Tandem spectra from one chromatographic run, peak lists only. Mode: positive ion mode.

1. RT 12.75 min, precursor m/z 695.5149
# mz	height %
123.114	0.8
125.126	0.7
149.129	0.9
321.241	0.8
323.255	2.4
326.300	0.8
395.247	3.0
396.251	1.5
401.264	0.9
522.486	0.9
522.516	0.9
524.512	1.3
534.526	0.8
552.534	2.0
553.539	1.0
692.452	1.0
693.510	1.0
695.522	100.0

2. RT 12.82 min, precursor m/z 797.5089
# mz	height %
135.118	3.6
165.087	6.6
184.073	24.4
185.069	5.1
223.172	3.1
237.106	3.2
279.197	3.9
335.260	6.6
519.291	39.1
520.299	16.2
538.524	7.3
539.526	3.1
629.484	4.9
630.466	3.5
697.541	3.1
708.804	3.2
794.564	3.0
797.520	100.0

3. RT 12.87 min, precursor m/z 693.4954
# mz	height %
321.239	65.7
322.244	25.4
326.308	41.3
335.248	27.6
337.256	24.8
435.284	27.3
552.532	100.0
553.530	51.4
583.475	25.4
606.471	46.7
691.508	53.0

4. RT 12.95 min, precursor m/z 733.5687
# mz	height %
147.076	6.7
151.111	5.9
184.073	42.1
209.151	6.9
215.177	10.9
216.176	6.4
217.199	6.0
229.163	6.4
235.170	12.0
243.205	6.6
249.184	10.6
261.184	10.1
263.200	9.0
321.261	6.8
357.278	100.0
358.280	24.7
359.286	12.2
621.492	6.3

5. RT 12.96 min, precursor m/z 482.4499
# mz	height %
109.101	4.9
177.085	3.6
181.083	4.4
193.190	3.5
196.207	7.1
208.205	54.2
209.208	8.1
214.089	4.8
226.216	5.8
236.200	3.6
236.235	21.2
252.268	12.3
254.247	6.2
255.230	4.0
256.272	4.5
264.267	100.0
265.273	16.4
282.281	12.0

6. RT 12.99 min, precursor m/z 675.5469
# mz	height %
147.114	7.7
161.128	6.9
167.106	5.6
184.075	5.5
187.147	6.7
195.138	11.6
201.163	5.9
215.175	5.3
221.154	9.2
247.170	8.9
247.241	5.8
261.185	6.1
275.198	12.7
339.266	10.7
357.279	100.0
358.282	19.4
359.286	6.1
673.528	6.1

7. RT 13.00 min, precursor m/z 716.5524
# mz	height %
140.041	3.9
211.211	5.7
239.142	3.8
252.268	18.3
264.268	100.0
265.272	15.4
272.264	5.0
282.279	10.6
415.305	3.9
433.253	6.0
444.332	3.7
506.483	5.9
518.488	21.9
520.507	7.8
536.510	10.5
537.502	4.9
698.553	6.7
699.553	5.2

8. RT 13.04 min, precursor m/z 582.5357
# mz	height %
109.065	4.2
123.037	4.9
123.117	4.2
135.118	5.3
209.085	5.0
219.102	4.2
252.268	15.1
253.271	3.5
264.268	100.0
265.271	19.2
280.266	3.7
282.279	16.9
283.272	4.8
295.144	3.7
455.999	4.1
475.989	5.2
546.522	3.7
558.016	24.2

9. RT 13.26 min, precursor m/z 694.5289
# mz	height %
109.102	19.8
163.146	11.8
189.126	15.4
201.161	28.7
215.184	18.7
226.150	12.0
229.196	12.8
292.197	14.4
318.199	21.2
321.251	45.7
322.259	21.1
323.251	24.2
339.269	45.7
357.278	62.1
358.279	19.0
414.301	100.0
415.306	34.8
416.303	20.1

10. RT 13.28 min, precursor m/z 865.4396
# mz	height %
323.258	4.1
697.534	100.0
698.539	43.4
699.554	11.1

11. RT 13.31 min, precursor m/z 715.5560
# mz	height %
107.085	9.3
121.099	12.4
135.114	11.6
149.132	28.5
163.145	15.6
177.165	13.7
187.143	10.4
195.137	13.4
203.179	10.0
209.153	11.5
217.198	11.3
249.186	16.7
263.204	10.3
341.287	10.5
357.278	100.0
358.278	30.9
359.293	69.8
360.298	24.6

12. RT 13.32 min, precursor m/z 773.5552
# mz	height %
95.048	2.8
109.099	4.0
137.093	2.6
169.128	2.2
184.073	8.5
185.082	3.6
357.264	4.1
358.279	4.1
389.170	2.2
415.250	4.4
415.281	10.6
416.285	3.0
427.220	2.8
433.283	2.7
606.417	3.7
773.567	100.0

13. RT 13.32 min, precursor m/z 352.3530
# mz	height %
123.076	3.2
144.139	2.7
156.140	4.6
171.120	2.7
352.357	100.0

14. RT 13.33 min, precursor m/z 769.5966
# mz	height %
135.114	9.7
163.149	14.3
181.122	7.4
184.072	45.7
215.180	8.6
243.216	6.9
275.197	6.8
339.270	6.6
340.267	12.1
357.219	7.4
357.275	100.0
358.246	8.3
358.283	23.9
359.294	33.0
360.298	13.0
415.283	8.8
715.564	11.3
716.556	6.9

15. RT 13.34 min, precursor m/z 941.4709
# mz	height %
121.068	3.3
415.277	9.4
771.523	3.1
773.570	100.0
774.487	4.0
774.570	56.8
775.581	16.2
776.584	4.3
895.474	7.4
896.509	3.4

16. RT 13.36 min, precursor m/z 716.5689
# mz	height %
121.099	14.9
135.114	14.0
149.132	27.1
163.147	12.8
177.126	10.0
195.138	19.2
203.177	15.2
235.166	13.3
323.272	33.3
324.280	15.9
341.283	47.7
342.291	19.7
357.278	79.7
358.281	20.6
359.292	43.0
360.296	11.9
416.315	100.0
417.321	40.2

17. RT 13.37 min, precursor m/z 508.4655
# mz	height %
95.083	6.1
109.103	4.0
123.041	5.8
151.109	3.2
224.236	23.5
236.237	100.0
237.241	21.7
254.247	12.7
255.254	3.4
294.183	3.4

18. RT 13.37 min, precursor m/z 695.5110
# mz	height %
119.085	2.6
185.132	1.6
229.123	1.5
264.271	2.2
267.121	1.5
321.238	38.5
322.244	8.5
323.239	2.4
339.280	2.0
357.222	1.6
397.270	1.8
415.257	1.7
517.357	1.5
520.512	1.6
552.537	1.6
570.422	1.5
692.434	1.5
695.520	100.0

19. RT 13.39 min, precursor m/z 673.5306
# mz	height %
135.115	9.2
149.132	15.3
161.132	10.5
211.151	7.8
215.180	13.1
245.227	10.8
247.167	11.8
253.251	15.9
261.183	8.7
263.239	10.7
275.201	9.0
281.246	14.1
299.256	62.0
300.258	14.7
311.273	9.0
339.269	17.1
357.278	100.0
358.282	27.0

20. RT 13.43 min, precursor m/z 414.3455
# mz	height %
95.080	6.9
109.102	5.9
119.089	11.8
123.086	6.3
135.119	6.5
138.068	5.7
149.133	6.4
150.063	18.2
151.074	100.0
152.080	19.6
177.096	7.6
189.091	5.3
191.106	21.9
192.104	5.3
205.121	7.0
206.125	6.0
414.345	16.8

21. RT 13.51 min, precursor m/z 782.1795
# mz	height %
184.072	100.0
185.074	5.7
225.048	4.4
285.009	5.1
299.062	7.3
300.063	6.4
301.057	8.1
355.071	5.3
356.070	8.3
357.069	10.8
358.069	3.2
359.030	3.9
360.035	3.2
373.092	3.2
432.086	3.2
782.189	71.6

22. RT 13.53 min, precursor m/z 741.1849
# mz	height %
149.044	14.9
167.054	44.1
221.083	7.4
225.042	31.8
239.093	36.5
281.049	16.2
285.010	11.7
299.061	100.0
300.061	27.6
301.058	11.7
344.977	22.2
355.068	15.8
359.028	50.8
360.027	15.8
361.030	7.1
415.035	18.0
416.040	10.4
429.089	8.8

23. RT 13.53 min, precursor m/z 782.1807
# mz	height %
167.054	4.0
184.073	100.0
223.064	4.9
225.062	4.3
285.007	6.8
287.006	3.9
299.057	7.9
300.058	4.7
301.068	5.7
355.070	10.9
356.069	7.1
357.067	13.8
358.070	7.6
359.025	4.4
361.029	8.4
431.087	4.1
432.085	3.7
782.188	83.4

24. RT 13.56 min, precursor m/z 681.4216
# mz	height %
425.152	13.7
439.203	12.9
481.212	40.8
482.213	13.5
495.263	17.7
513.238	100.0
514.241	22.4
535.299	19.1
537.277	53.5
538.276	12.7
551.333	11.8
569.301	71.5
570.305	31.9
591.364	23.5
593.337	12.5
625.365	27.2
647.420	10.6
681.418	11.0

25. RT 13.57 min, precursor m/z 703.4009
# mz	height %
95.088	6.3
228.147	6.6
483.230	11.6
497.275	17.5
575.508	12.8
576.503	8.2
595.460	5.6
645.370	23.8
646.371	6.1
647.375	8.3
671.383	100.0
672.385	43.0
673.394	15.5
685.391	8.3
689.391	19.3
690.390	9.1
701.429	6.9
703.409	89.8

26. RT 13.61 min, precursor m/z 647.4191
# mz	height %
136.117	2.6
177.126	3.0
181.086	2.4
211.095	2.5
240.244	2.2
291.083	2.5
307.153	2.2
346.169	2.3
367.112	3.7
423.176	6.8
479.232	10.8
480.236	6.0
535.241	2.3
535.294	12.4
537.307	3.9
591.353	4.0
592.357	5.0
647.423	100.0

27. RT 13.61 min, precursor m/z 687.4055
# mz	height %
109.101	2.8
135.117	2.6
155.068	3.7
169.028	6.6
191.142	2.1
195.098	4.1
225.155	2.0
255.150	2.1
263.223	3.8
311.255	3.6
313.277	2.5
573.489	18.4
574.490	4.4
575.503	5.8
658.381	2.1
671.434	2.2
685.436	50.6
687.412	100.0

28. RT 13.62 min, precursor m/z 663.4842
# mz	height %
128.029	6.8
383.121	9.0
421.269	15.7
439.201	45.1
440.203	11.9
479.225	8.0
495.265	93.8
496.270	32.7
497.239	7.3
497.273	8.9
535.300	8.1
551.327	45.9
552.329	18.0
553.336	8.6
576.462	14.6
591.366	8.6
607.394	22.8
663.492	100.0

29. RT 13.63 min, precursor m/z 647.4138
# mz	height %
165.172	1.5
233.115	1.5
289.095	1.9
291.076	1.6
367.112	2.7
379.298	2.5
423.171	9.6
424.179	1.8
425.180	1.5
479.164	1.6
479.235	15.4
480.236	4.9
535.298	11.7
536.298	6.3
537.306	1.5
591.357	7.5
592.362	2.9
647.422	100.0

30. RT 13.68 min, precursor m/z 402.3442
# mz	height %
108.057	12.3
109.063	6.3
121.021	3.2
121.063	6.4
123.040	3.0
136.051	32.6
137.058	100.0
138.064	46.7
149.057	5.9
150.068	17.9
151.072	4.4
163.074	10.9
173.093	3.3
177.091	97.4
178.096	10.2
191.109	8.4
192.116	7.5

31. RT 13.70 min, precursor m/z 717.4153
# mz	height %
214.131	6.6
228.149	16.8
402.291	19.5
416.303	16.6
441.228	5.6
481.245	9.7
497.278	21.6
498.290	6.2
550.483	5.9
669.405	85.2
670.408	46.2
671.417	10.4
687.416	15.2
688.428	6.1
702.327	6.8
702.401	100.0
703.408	44.4
704.402	8.7

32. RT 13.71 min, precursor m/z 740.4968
# mz	height %
184.076	10.6
299.059	6.9
423.172	12.4
479.236	10.6
509.258	6.9
510.239	8.2
535.296	57.1
536.300	22.3
565.283	7.7
565.313	7.4
591.360	65.6
592.372	32.0
593.361	8.4
625.365	17.5
647.425	100.0
648.423	45.4
649.422	14.1
737.551	8.7

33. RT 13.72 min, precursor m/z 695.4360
# mz	height %
347.139	8.0
403.204	8.2
423.172	15.7
453.180	14.5
479.234	52.6
480.238	13.1
495.267	8.2
509.245	16.0
527.263	7.9
535.296	100.0
536.303	39.0
537.302	10.6
583.317	8.4
591.358	72.2
592.366	27.1
593.365	6.7
647.423	49.5
648.426	28.9

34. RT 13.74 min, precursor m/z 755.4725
# mz	height %
184.072	14.6
403.201	19.5
419.234	17.8
474.282	12.5
509.244	16.5
527.258	66.3
528.258	27.5
535.285	13.4
535.327	11.2
583.322	100.0
584.317	44.1
591.348	17.4
592.366	13.8
639.379	76.8
640.387	45.3
647.416	13.3
695.444	49.1
696.452	26.0

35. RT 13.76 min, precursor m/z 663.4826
# mz	height %
128.030	6.3
334.231	6.4
403.255	3.1
421.269	20.9
422.269	4.6
439.202	11.3
440.202	2.8
495.264	35.0
496.267	8.5
551.324	17.4
552.330	4.3
558.457	2.4
576.461	19.3
577.461	4.7
607.391	4.6
608.395	3.0
645.477	7.6
663.490	100.0

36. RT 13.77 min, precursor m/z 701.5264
# mz	height %
125.017	4.1
323.256	8.5
324.262	4.0
401.198	3.1
401.266	100.0
402.268	24.3
575.501	9.3
576.515	3.2
671.381	3.9
701.533	71.3

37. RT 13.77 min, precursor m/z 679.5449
# mz	height %
95.048	13.4
95.080	12.9
105.070	8.5
113.057	29.3
121.098	10.7
131.083	19.3
137.131	8.6
145.101	13.6
175.150	9.0
205.159	12.1
219.207	13.3
223.170	13.0
245.226	9.6
283.240	11.5
284.245	9.1
301.253	100.0
302.255	32.8
319.263	31.5

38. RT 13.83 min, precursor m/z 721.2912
# mz	height %
124.093	8.8
439.201	18.6
495.264	39.9
496.268	15.7
497.270	8.2
551.327	55.4
552.344	8.0
553.322	16.1
553.387	100.0
554.386	40.4
597.475	9.1
607.390	31.2
608.400	7.8
663.453	28.1
664.446	10.3
670.413	28.4
671.397	13.2
703.410	21.0

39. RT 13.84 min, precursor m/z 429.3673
# mz	height %
137.058	12.2
137.093	8.2
149.092	13.0
151.072	13.0
163.111	25.6
165.054	14.7
165.090	100.0
166.094	13.9
167.068	30.8
175.112	10.8
177.090	25.2
179.105	8.8
189.090	7.9
191.106	14.6
203.103	8.5
205.121	23.3
219.138	13.5
233.155	14.3

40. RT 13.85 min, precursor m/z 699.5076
# mz	height %
95.079	5.6
125.021	4.2
171.118	4.9
313.271	7.8
321.198	4.6
321.240	50.6
322.244	9.4
339.269	5.6
401.266	100.0
402.266	25.1
414.302	5.2
573.480	6.4
575.505	10.0
576.519	5.5
597.491	7.0
641.521	5.2
697.550	4.7
699.518	93.8

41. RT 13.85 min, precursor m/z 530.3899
# mz	height %
104.999	7.4
147.081	5.8
149.096	11.0
164.083	30.2
165.090	100.0
166.093	18.0
169.091	5.4
179.071	6.9
189.129	5.5
205.127	7.6
238.249	8.8
239.253	6.2
256.260	16.9
265.110	29.0
430.380	65.1
431.378	17.2
432.385	9.8
510.482	7.0

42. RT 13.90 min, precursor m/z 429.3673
# mz	height %
123.081	4.3
137.057	4.5
137.095	3.6
149.094	17.0
151.074	4.9
159.113	7.0
163.112	15.8
165.090	100.0
166.093	19.0
175.108	13.8
177.092	14.8
177.128	6.4
191.105	13.0
203.146	3.6
205.122	21.4
219.138	5.1
233.152	4.2
429.371	5.0

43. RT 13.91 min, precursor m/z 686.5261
# mz	height %
107.082	16.6
145.101	33.3
149.134	21.1
161.130	19.5
169.029	19.9
227.184	21.0
245.159	33.1
309.257	100.0
310.262	33.1
337.248	35.6
338.246	16.5
355.263	78.3
356.267	24.0
412.280	23.2
430.299	32.1
573.482	22.7
574.491	24.3
575.497	33.0

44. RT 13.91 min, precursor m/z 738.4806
# mz	height %
495.262	25.2
511.259	58.7
512.257	12.5
513.265	8.1
549.313	10.2
551.328	16.2
567.325	95.8
568.332	30.1
591.358	9.9
605.378	8.6
623.385	100.0
624.389	28.5
625.401	12.3
647.420	8.0
679.444	52.7
680.459	31.3
697.456	9.1
736.550	16.4

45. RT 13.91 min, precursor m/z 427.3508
# mz	height %
105.067	4.8
137.091	8.4
139.073	4.0
145.099	6.6
149.097	6.4
151.077	4.2
163.110	10.0
164.081	4.9
165.090	100.0
166.093	13.1
174.093	4.0
175.111	10.2
177.088	10.0
191.106	9.1
205.120	22.6
206.122	5.6
233.149	4.3
289.215	5.5

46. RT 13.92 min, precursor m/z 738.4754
# mz	height %
439.200	22.3
440.198	7.9
455.194	11.9
493.238	8.8
495.265	38.1
496.269	16.5
511.260	83.1
512.260	26.0
551.331	18.9
552.322	11.9
567.323	100.0
568.324	48.5
569.330	8.3
623.387	84.8
624.389	50.8
679.449	40.5
680.452	29.7
735.527	8.7

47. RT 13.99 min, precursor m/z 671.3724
# mz	height %
98.053	1.5
167.051	2.1
195.104	1.4
197.079	1.5
225.042	1.6
267.112	1.4
299.063	1.4
355.069	2.2
357.049	1.5
522.395	1.4
609.479	2.4
669.492	3.1
671.381	100.0

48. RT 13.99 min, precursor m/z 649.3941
# mz	height %
175.108	14.0
251.040	12.1
307.108	24.2
331.107	25.4
363.172	43.2
364.178	14.0
387.170	89.9
388.172	16.1
439.187	7.2
481.216	29.7
482.214	15.8
495.269	16.6
496.263	7.6
537.275	100.0
538.281	40.2
593.335	49.5
594.336	21.1
647.430	21.4

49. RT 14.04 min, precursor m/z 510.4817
# mz	height %
196.205	6.3
208.205	24.3
209.210	4.1
224.240	9.0
226.215	6.3
236.236	100.0
237.241	17.3
252.268	9.4
254.247	9.3
256.255	5.4
264.219	3.0
264.265	53.9
265.269	6.5
282.279	7.6
283.277	5.4

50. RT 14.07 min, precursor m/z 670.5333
# mz	height %
148.115	14.6
149.134	11.6
172.098	18.7
184.099	17.1
200.149	12.7
201.167	20.9
203.179	12.1
215.180	14.7
229.159	26.8
243.182	18.1
308.257	22.1
321.261	28.1
322.267	13.3
339.270	33.4
359.026	18.0
376.264	11.8
414.300	100.0
415.302	20.1

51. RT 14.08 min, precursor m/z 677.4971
# mz	height %
128.029	6.9
348.247	6.0
417.270	3.2
435.282	18.9
436.282	7.7
439.202	3.5
493.250	4.4
511.264	1.7
549.315	3.0
550.323	1.7
590.473	17.9
591.476	7.1
605.390	2.9
615.507	2.0
659.497	8.0
660.510	2.3
661.428	1.7
677.506	100.0

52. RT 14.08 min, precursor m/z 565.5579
# mz	height %
281.296	7.9
282.278	100.0
283.280	24.7
299.303	14.3
300.306	6.9
309.324	17.8
310.309	91.9
311.315	20.0
312.314	3.4
327.337	13.1
328.340	3.6
341.308	3.1

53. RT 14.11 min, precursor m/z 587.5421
# mz	height %
95.086	8.6
119.085	6.6
123.081	10.1
127.110	6.5
131.064	8.1
197.070	6.5
331.955	9.2
411.980	9.6
413.974	10.2
455.997	14.5
475.995	17.0
503.043	6.7
558.018	100.0
559.010	7.6

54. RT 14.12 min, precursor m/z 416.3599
# mz	height %
119.084	5.0
123.078	4.9
138.062	3.1
149.093	4.3
150.066	19.8
151.074	100.0
152.078	9.9
163.076	3.2
164.079	5.5
165.088	7.2
177.091	5.6
191.106	21.5
192.113	3.2
416.363	15.1

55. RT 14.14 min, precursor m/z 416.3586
# mz	height %
122.072	4.3
123.080	3.3
135.079	3.2
150.066	18.7
151.074	100.0
152.079	16.1
177.090	6.7
191.105	29.7
192.107	5.7
205.121	3.2
416.364	17.2

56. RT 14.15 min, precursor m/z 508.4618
# mz	height %
95.085	6.7
109.101	6.3
189.109	3.7
224.237	34.0
225.250	4.3
236.237	100.0
237.242	24.7
252.275	10.7
254.250	9.2
270.274	6.0
494.486	6.2

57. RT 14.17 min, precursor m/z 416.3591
# mz	height %
122.071	3.2
123.079	4.2
150.067	18.8
151.074	100.0
152.079	14.6
177.090	7.0
191.106	25.3
192.110	3.9
416.364	14.6

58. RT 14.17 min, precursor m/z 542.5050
# mz	height %
237.219	7.2
240.269	13.7
251.000	16.2
252.268	89.0
253.007	9.5
253.272	17.6
254.243	8.5
256.264	11.5
270.237	8.4
270.277	100.0
271.279	22.7
272.258	22.8
273.259	7.6
283.263	14.1
311.293	19.6
506.495	20.6
524.502	88.7
525.514	34.2

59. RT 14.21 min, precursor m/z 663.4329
# mz	height %
383.134	12.9
439.150	4.1
439.201	54.8
440.208	5.6
441.205	3.2
495.265	100.0
496.269	44.6
497.269	13.3
551.330	42.0
552.331	20.0
553.332	4.2
607.391	21.5
608.394	7.8

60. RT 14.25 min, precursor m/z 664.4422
# mz	height %
237.106	3.3
363.163	4.2
383.137	11.4
384.141	3.1
439.202	55.6
440.208	13.7
441.208	3.7
495.266	100.0
496.269	43.8
497.277	4.2
551.330	53.4
552.331	17.7
553.346	3.1
607.400	22.3
608.392	9.5
662.456	5.3

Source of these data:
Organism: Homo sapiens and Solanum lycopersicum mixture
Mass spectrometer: maXis
Material: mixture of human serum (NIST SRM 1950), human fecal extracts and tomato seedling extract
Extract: 70/30 methanol/water, SPE Oasis HLB
Serum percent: 0
Dataset: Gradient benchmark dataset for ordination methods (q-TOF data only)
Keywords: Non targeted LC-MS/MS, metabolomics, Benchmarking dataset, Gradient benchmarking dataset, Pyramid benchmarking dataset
